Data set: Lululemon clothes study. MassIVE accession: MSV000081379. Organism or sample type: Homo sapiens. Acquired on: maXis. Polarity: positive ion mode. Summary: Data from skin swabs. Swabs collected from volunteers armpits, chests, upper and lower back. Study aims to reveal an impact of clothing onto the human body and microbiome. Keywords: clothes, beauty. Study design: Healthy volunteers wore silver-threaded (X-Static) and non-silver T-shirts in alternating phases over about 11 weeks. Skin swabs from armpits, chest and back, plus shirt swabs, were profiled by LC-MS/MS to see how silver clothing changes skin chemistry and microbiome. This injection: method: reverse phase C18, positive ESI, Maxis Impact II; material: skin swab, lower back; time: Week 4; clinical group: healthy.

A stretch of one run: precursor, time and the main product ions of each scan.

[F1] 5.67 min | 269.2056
vs 70-100%	269.2086
m 10-30%	263.0745,252.9633,252.2132,251.2021,234.9687,231.0503,215.1741,209.1121,154.1019,149.1315,147.0595,137.0983,97.0630
w 0-10%	267.1536,267.1178,266.1683,253.2073,233.1924,233.1711,232.9248,217.1212,215.1333,207.2071,135.1281,123.9163,109.1004,99.0766

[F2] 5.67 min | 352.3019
vs 70-100%	335.2802
s 30-70%	195.1212
m 10-30%	352.3022,350.1648,345.1298,342.1911,337.2383,336.2780,336.2492,335.2163,333.2396,330.9062,315.2009,307.1353,261.2269,261.1497,253.0362,251.1043,244.1412,225.0417,190.1393,177.1106,133.0850,123.1019,99.0429,97.0984,92.0632,89.0614

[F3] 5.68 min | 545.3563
vs 70-100%	543.3253,542.2907,503.3245,489.3733,483.1944,373.6930,340.1863,235.0786,193.1604
s 30-70%	504.3240,441.7694,428.6580,404.3602,389.1956,347.2084,345.1668,279.1100,271.1657,267.1927,265.1750,259.1069,253.1217,199.0952,199.0249,191.0984,185.1305,175.0666,167.1222

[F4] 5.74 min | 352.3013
vs 70-100%	335.2785
m 10-30%	352.3033,337.2796,336.2846,334.9030,334.1505,333.1466,293.2142,280.2056,277.2267,272.2030,265.2204,263.2328,257.0689,245.0787,237.1380,229.2074,213.0440,195.1229,187.0239,185.0926,177.1306,175.0244,151.1446,123.1129,123.0488,103.0787,99.0825

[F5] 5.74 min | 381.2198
vs 70-100%	381.2253
s 30-70%	379.2452
m 10-30%	379.3078,371.2025,348.2668,340.2083,331.1887,291.1479,282.7315,278.1493,278.0862,274.2406,263.0712,254.2509,239.1445,231.0533,230.1249,227.0598,215.0602,204.1227,197.1023,193.1217,191.0571,187.1492,183.1685,147.1150,119.0851,89.0585

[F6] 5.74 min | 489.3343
vs 70-100%	489.3380
m 10-30%	471.3044,464.2536,451.2966,448.1925,366.2351,353.1823,337.1627,331.2213,321.1259,319.1803,315.1761,305.1353,303.1660,299.1708,265.1393,260.7829,239.1448,234.1665,232.0654,227.1288,209.1091,181.1017,165.0971,130.9796,126.0648,95.0488,91.0533

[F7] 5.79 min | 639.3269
vs 70-100%	637.3923,637.3470
s 30-70%	637.2986,612.8254,577.3700,506.2802,495.2728,493.2672,472.2697,451.2329,435.2352,397.1527,365.2377,359.2566,358.1515,335.1914,330.1824,327.2289,325.1285,313.2368,309.2064,279.1469,269.1562,227.1340,227.0990,195.1141,190.0457,125.0942

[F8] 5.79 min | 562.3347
vs 70-100%	293.2054
s 30-70%	560.3246,525.3344,463.2592,433.7159,408.2343,371.2605,363.2233,307.1660,294.1906,291.1876,291.1516,275.1860,217.0744,141.1337,129.0926
m 10-30%	562.3358,419.2277,408.2745,349.1597,289.1367,269.2053,253.0934,241.1046,217.1507,180.1438,167.1070,149.0952

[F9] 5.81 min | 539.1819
vs 70-100%	537.3312,355.2513,173.1091,147.1150
s 30-70%	509.9967,509.2864,497.4552,492.3029,465.3142,427.2326,419.1947,407.6909,381.1288,351.2202,346.1443,345.2001,293.2245,293.2006,285.1678,273.1271,260.0856,231.2047,215.0982,189.1173,174.1430,169.0880,147.0788,133.1170

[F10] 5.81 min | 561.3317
vs 70-100%	561.3359
s 30-70%	559.3254,559.2902,481.2964,306.1764,293.2095,189.1143
m 10-30%	558.3115,523.3730,522.7855,506.7279,459.2726,421.2726,419.2762,406.6782,391.2058,389.2274,335.1817,297.1558,291.1956,286.1440,279.1832,250.1459,217.1447,197.0632,126.0626,125.0963,83.0854

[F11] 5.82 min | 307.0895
vs 70-100%	307.0923,151.0953
s 30-70%	305.1562,291.2528,288.1214,262.1258,230.1582,209.1178,169.1183,163.0869,133.0825
m 10-30%	305.2710,292.2602,291.1930,291.1684,291.1106,291.0664,289.1771,271.0936,267.0690,265.0097,261.2044,241.0426,230.2186,209.0545,182.9907,175.1115,165.0908

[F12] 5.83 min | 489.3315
vs 70-100%	489.3379
s 30-70%	127.0729
m 10-30%	433.1927,427.3145,421.6606,389.2463,372.2081,334.2070,310.1825,296.9530,289.0853,255.0261,227.1917,227.1286,224.1283,205.0796,185.0789,181.1150,178.0460,175.1060,172.1434,171.1025,159.0782,155.0996,153.0233,111.0799,97.0987,95.0837

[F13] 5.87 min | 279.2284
vs 70-100%	109.1020
s 30-70%	262.2289,261.1883,255.9016,238.1849,237.1850,234.9931,234.0020,220.2162,210.1529,209.1538,195.1431,193.1591,193.0802,178.1365,177.1173,173.1315,159.1150,154.0931,133.1009,127.0775,124.1226,110.1074,96.0943,95.0868,83.0817,81.0719,79.0566

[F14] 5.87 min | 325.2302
vs 70-100%	325.2347
m 10-30%	323.2170,323.1418,313.1641,310.1161,309.2421,306.2146,295.1851,281.2467,279.2364,279.1632,271.2346,250.0577,215.1128,191.0984,186.1372,185.0221,183.1093,177.1332,163.1098,159.1185,138.9841,125.0963,117.0402
w 0-10%	294.2689

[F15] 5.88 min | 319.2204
vs 70-100%	319.2250
s 30-70%	301.2150
m 10-30%	317.1949,309.1349,308.1168,302.2132,302.1578,300.2086,299.1915,297.6950,279.1665,273.1861,267.2252,261.0660,251.1579,246.1336,245.0694,234.0934,233.0677,204.1767,157.1027,145.0978
w 0-10%	95.0740

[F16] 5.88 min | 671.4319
vs 70-100%	669.4105
s 30-70%	652.3950,651.3188,569.3011,513.3436,485.3154,478.3605,467.3181,461.2421,450.2523,423.3310,417.3069,399.0555,364.1458,321.2094,252.9918,219.1418,217.9935,217.1886,198.1325,185.0845,171.0974,167.1068,163.0712,159.1235,117.0683,109.0276,101.0627

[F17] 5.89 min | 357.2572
vs 70-100%	357.2612
s 30-70%	163.0760,105.0338
m 10-30%	341.1346,261.1271,247.0749,183.1039,171.1339,165.0204,163.1200,149.1315,149.0975,130.0490,99.0429
w 0-10%	355.1574,341.3075,341.1898,322.2153,293.2449,287.0406,257.1935,243.0566,233.0646,229.1773,217.1035,193.1217,136.1207,125.0985

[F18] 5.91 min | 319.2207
vs 70-100%	319.2209
s 30-70%	301.2142
m 10-30%	317.2082,317.1731,303.2006,302.2167,301.1028,297.1899,297.1041,285.2181,275.1812,273.1849,265.1521,261.0305,259.0875,249.1388,245.2064,237.2360,229.1169,209.0630,194.0914,179.0759,178.9773,89.0614
w 0-10%	315.7596,263.0808,255.1566,151.0956

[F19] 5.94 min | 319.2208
vs 70-100%	317.2938,317.1820,303.1798,303.1209,302.2235,302.1751,301.2135,298.1658,298.0386,280.1622,277.1769,239.1078,209.0458
s 30-70%	303.2284,275.1879,227.1828,227.0657,223.1903,170.0051
m 10-30%	254.0857

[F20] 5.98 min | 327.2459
vs 70-100%	325.1180,311.2330,301.0517,287.1560,195.1393,176.0221,173.1278,125.0854,109.1006,95.0874
s 30-70%	325.2346,325.1909,279.2336,277.0913,267.1965,247.2414,241.0708,234.2310,233.1898,227.0572,202.0910,189.1163,163.0745,153.0878,139.1089,131.0915,110.0721,97.1005

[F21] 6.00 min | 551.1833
vs 70-100%	149.0602
s 30-70%	193.0849,105.0343
m 10-30%	549.4272,549.3442,548.3614,541.0616,535.3328,509.1617,507.2941,425.2489,407.2054,393.1973,391.2517,391.1752,361.2415,356.1873,351.1381,343.1578,341.1062,339.2035,337.2367,283.3051,237.1693,226.1520,187.1007,149.0249,137.0660

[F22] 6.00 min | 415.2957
vs 70-100%	413.7416,394.2020,373.2128,353.2393,311.1874,287.1966,215.1630,207.0844,151.0202,133.0644,127.1070,123.0823
s 30-70%	413.2678,397.3041,377.2634,374.2369,369.2568,369.2032,361.2377,343.1061,272.2332,243.0912,241.0741,237.2245,179.1058,139.1113,125.0565,121.1172

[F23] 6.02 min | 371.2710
vs 70-100%	339.2326,307.6701,291.1519,268.2735,227.1292,177.0858,164.1163,154.1071,133.1172
s 30-70%	351.2021,349.2232,335.2974,335.2573,335.1953,290.1706,256.1793,239.1329,212.1588,209.0508,201.1436,193.1248,172.0786,154.1293,137.0985,125.0631,112.0828,105.0331,88.9658

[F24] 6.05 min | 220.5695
vs 70-100%	105.0339
s 30-70%	215.0226,197.0078,179.0028
m 10-30%	214.9702,209.0621,209.0405,199.9592,198.0153,185.0768,175.1066,174.1013,164.0781,163.0661,161.1602,160.9959,158.0630,150.0916,113.0569,109.0965,106.0356,83.0855
w 0-10%	163.1483

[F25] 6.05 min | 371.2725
vs 70-100%	105.0323
s 30-70%	343.1836,317.1279,293.0240,292.1927,283.2246,277.0185,268.2588,247.0880,238.9975,234.1092,227.0603,191.0025,163.0729,161.1197,139.1117,135.1168,85.0980
m 10-30%	369.2453,368.2128,335.2903,335.0314,310.1624,295.1516,289.1709,275.2282,257.2004,229.1175

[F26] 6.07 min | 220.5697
vs 70-100%	215.0223,105.0335
s 30-70%	197.0099,178.9998,160.9906
m 10-30%	218.0724,216.0248,212.9777,212.1415,209.0622,208.9715,192.0029,188.0007,163.0777,112.9680
w 0-10%	215.0578,213.8097,210.0322,198.0209,196.9267,169.0176,151.0275,149.0128,111.9564,106.9440,105.1414,95.0840

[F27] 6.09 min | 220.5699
vs 70-100%	105.0348
s 30-70%	215.0222,209.0661,190.1144,160.9919
m 10-30%	218.0694,216.0315,202.0173,201.1888,200.0577,198.0207,197.0130,194.0169,181.0002,180.0076,179.0000,164.9797,163.0761,147.9861,106.0335,105.0576
w 0-10%	164.0780

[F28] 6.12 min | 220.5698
vs 70-100%	105.0328
s 30-70%	215.0274,197.0111
m 10-30%	218.0715,214.8615,210.0691,209.0639,200.0600,165.9707,164.0766,163.0758,160.9881,150.9341,113.0566,106.0345,99.0785
w 0-10%	219.0031,216.0337,199.0388,198.2333,197.0686,182.9690,182.8721,179.9992,178.9986,141.0530,105.0982,91.0532

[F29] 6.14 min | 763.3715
vs 70-100%	421.2328
s 30-70%	422.2365
m 10-30%	365.1367,341.2640
w 0-10%	761.4708,760.3647,759.7993,655.0377,462.2606,408.6846,402.1487,386.1332,366.0789,365.7437,365.0880,347.1527,326.1883,321.1434,301.1997,295.2159,277.1737,265.1348,227.1408,221.0492,191.1067,156.0685,107.0900,97.0689

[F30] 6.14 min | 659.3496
vs 70-100%	365.1363
m 10-30%	366.1415,285.1846
w 0-10%	657.3654,657.3251,657.1443,517.0819,475.2426,435.3253,428.2375,419.2068,333.1814,327.2249,315.2398,309.2014,309.1524,303.1834,291.1649,271.2281,256.1757,240.1128,185.0980,182.0894,177.1173,173.1536,145.1074,133.0779,107.0488

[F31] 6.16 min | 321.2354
vs 70-100%	321.2378
s 30-70%	303.1976
m 10-30%	305.0939,290.1602,267.2679,257.2257,253.1441,245.0665,233.0619,217.1948,207.1701,191.0188,189.1627,175.1512,159.0885,157.1004,127.0417,125.1031,113.0568
w 0-10%	277.2137

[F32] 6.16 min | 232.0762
vs 70-100%	215.0211
s 30-70%	218.0703,209.0622,200.0576,163.0744,160.0823,155.9891,106.0423,105.0337,83.0836
m 10-30%	223.0210,219.0153,217.0040,216.0271,205.0087,198.0150,197.0137,186.0776,185.2364,178.9987,164.0754,163.1507,160.9906,147.0717,97.0926,81.0361
w 0-10%	209.2592

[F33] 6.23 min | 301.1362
vs 70-100%	230.1281,219.0842,193.0415,164.0141,152.9989,117.0446,83.0872
s 30-70%	285.2386,282.2129,189.0229,155.0403

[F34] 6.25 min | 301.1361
vs 70-100%	301.1405
m 10-30%	235.1766
w 0-10%	299.2264,297.2317,296.8576,285.2455,285.1379,283.2277,282.2633,281.1602,278.1862,275.1560,271.0874,249.0387,237.0984,227.2041,225.1167,208.0912,197.1333,184.1836,183.1769,151.1057,139.0736,133.1033,129.0519,123.1065,113.0585,109.0818

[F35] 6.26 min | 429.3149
vs 70-100%	429.3170
m 10-30%	427.2759
w 0-10%	426.1389,413.1661,411.1648,409.2449,409.1603,393.3045,393.1624,391.7657,389.7030,355.2995,355.2312,316.1850,293.0714,283.1472,281.1402,261.1243,255.2016,241.1016,232.1416,225.0121,189.1052,188.0687,148.1169,115.9678,113.0949,95.0897

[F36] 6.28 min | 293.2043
vs 70-100%	289.2014,277.2108,271.1205,215.0199,150.1331,129.0701
s 30-70%	276.1078,275.1541,275.0994,257.1402,231.1992,225.0213,207.1789,194.9975,179.0045,164.0832,85.1035

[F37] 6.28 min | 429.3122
vs 70-100%	425.1656,347.1647,337.3464,169.2041,169.1031,159.0686,144.0972,123.1221,97.0633
s 30-70%	427.3900,423.2337,414.3130,411.1491,407.2415,353.1906,333.2979,303.1945,303.1078,278.1765,275.1589,271.0844,251.0797,249.1081,235.2013,198.9159,161.0970,121.0931,99.0391

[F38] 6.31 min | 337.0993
vs 70-100%	320.2385,319.2805,263.2013,215.1278,137.1405,123.1176,95.0917
s 30-70%	335.2208,334.1424,328.2747,319.2343,319.1880,317.1597,314.3394,296.2061,292.2335,291.2053,291.1043,276.1573,271.2023,255.1095,183.0126,177.0938,170.9962,109.0965,89.0484

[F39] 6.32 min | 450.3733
vs 70-100%	145.1212
s 30-70%	450.3772
m 10-30%	443.1603,439.7460,436.3324,435.3720,434.3505,433.2990,425.7070,397.2398,332.2589,329.1950,323.1599,309.1491,302.7606,290.2415,289.2361,277.1937,257.2511,237.0584,217.1770,177.0830,171.1157,146.1249,145.1554,109.1067,99.0211,77.9556

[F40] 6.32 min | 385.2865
vs 70-100%	385.2916
m 10-30%	383.2804,383.1689,369.1640,357.1269,324.6580,306.1416,285.0872,263.0843,245.1474,245.1131,227.0599,217.1389,171.0376,163.0743,161.0335,146.0446,99.0449
w 0-10%	373.1274,365.2336,289.1230,271.1954,267.2253,213.1633,203.1083,197.1555,172.9389,135.1189

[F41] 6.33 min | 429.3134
vs 70-100%	429.3183
m 10-30%	427.3552,410.3371,401.1630,397.7639,375.1729,365.2565,323.1849,305.6818,285.1814,263.0617,253.1503,213.1110,169.1235,145.1291,133.0894
w 0-10%	420.2229,411.1665,393.1660,370.1406,357.1758,349.1892,322.2011,319.2339,304.2038,269.1561,205.1512,191.0242

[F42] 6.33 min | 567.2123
vs 70-100%	567.2192
m 10-30%	565.3283,445.1859
w 0-10%	565.6201,565.3747,564.3624,489.8009,487.3403,445.1413,387.1810,357.2210,348.1093,347.1139,313.2347,307.1564,305.1250,277.0945,266.0384,239.1368,233.0708,193.1052,173.1406,149.0903,146.9774,143.0684,140.0309,123.0688,99.0449

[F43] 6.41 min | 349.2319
vs 70-100%	349.2339
m 10-30%	343.2163,320.0422,304.2318,289.1366,280.2326,249.0543,210.0117,209.1007,201.0870,175.0299,161.0209,152.0987,131.0732,97.0651
w 0-10%	330.2402,297.1149,162.1297

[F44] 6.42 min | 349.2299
vs 70-100%	349.2311
m 10-30%	347.2592,347.2125,342.1509,338.6934,331.3035,293.2179,287.1152,281.1568,271.1660,239.0003,209.1123,198.0767,151.0861,145.0668,113.0663,105.0698

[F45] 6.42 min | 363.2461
vs 70-100%	363.2512
m 10-30%	361.0783,352.1953,350.1875,345.2781,345.2004,341.1092,328.0869,307.1880,285.2387,283.1204,281.2403,277.0944,235.1307,203.1226,195.1262,141.1668,137.1357,103.0707
w 0-10%	287.9763,255.9146

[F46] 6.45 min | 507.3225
vs 70-100%	507.3275
s 30-70%	429.3178
m 10-30%	505.3063,500.2047,489.3444,437.3235,436.7365,430.3244,417.2038,407.3497,403.2803,357.1536,327.1911,275.1620,272.2593,233.0827,211.0897,195.1420,177.1150,168.1151,151.0764,137.0589,135.1167,133.0827,128.1351,125.0920,101.0589,99.1144

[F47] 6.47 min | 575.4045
vs 70-100%	575.4125
m 10-30%	573.3944,566.3455,565.3981,555.3662,555.0706,521.3163,514.2065,443.7730,443.1524,402.2331,333.1855,317.2269,297.1905,295.2129,289.1642,287.2030,283.1674,256.2079,249.1928,197.0774,177.1058,163.0744,135.1097,135.0426,128.1147,113.1330,89.0609

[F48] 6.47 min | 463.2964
vs 70-100%	463.3020
m 10-30%	461.2885,460.3123,458.9531,445.2888,422.1851,419.3093,392.2192,385.1678,384.0976,369.1709,347.2163,338.2099,333.1419,295.1684,283.1764,274.2509,269.0452,249.0230,245.1788,219.0654,199.1264,174.0775,155.1074,133.0887,129.0542,109.0985,90.0623

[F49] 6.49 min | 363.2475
vs 70-100%	363.2525
m 10-30%	361.2411,361.1750,351.9824,345.2042,333.1855,331.2580,327.2722,306.1140,303.1664,301.1310,277.0911,275.0297,237.1659,209.0490,189.1628,186.0885,141.1621,93.0673
w 0-10%	345.2819,335.2206,329.2422,299.1472,283.1573,269.0975,149.0952

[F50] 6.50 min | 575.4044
vs 70-100%	573.3939
s 30-70%	573.3514,569.2971,554.3810,453.2158,447.2829,445.2887,429.2442,365.2758,363.2272,337.2327,333.1964,299.1885,293.2043,290.1365,283.1640,277.1011,276.2166,272.1541,252.1977,239.1821,221.1336,217.0539,196.0220,175.1116,157.1129,149.0563,105.0331

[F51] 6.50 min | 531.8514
vs 70-100%	529.3625,523.8246,113.0949,95.0839
s 30-70%	495.3337,489.3122,433.2682,419.2277,415.3021,407.2732,378.2344,378.2073,374.2673,346.2113,337.2692,333.2054,319.2163,283.1722,283.1372,247.9274,228.1236,192.0965,189.1196,183.1041,171.0507,169.1858,161.0943,115.0752
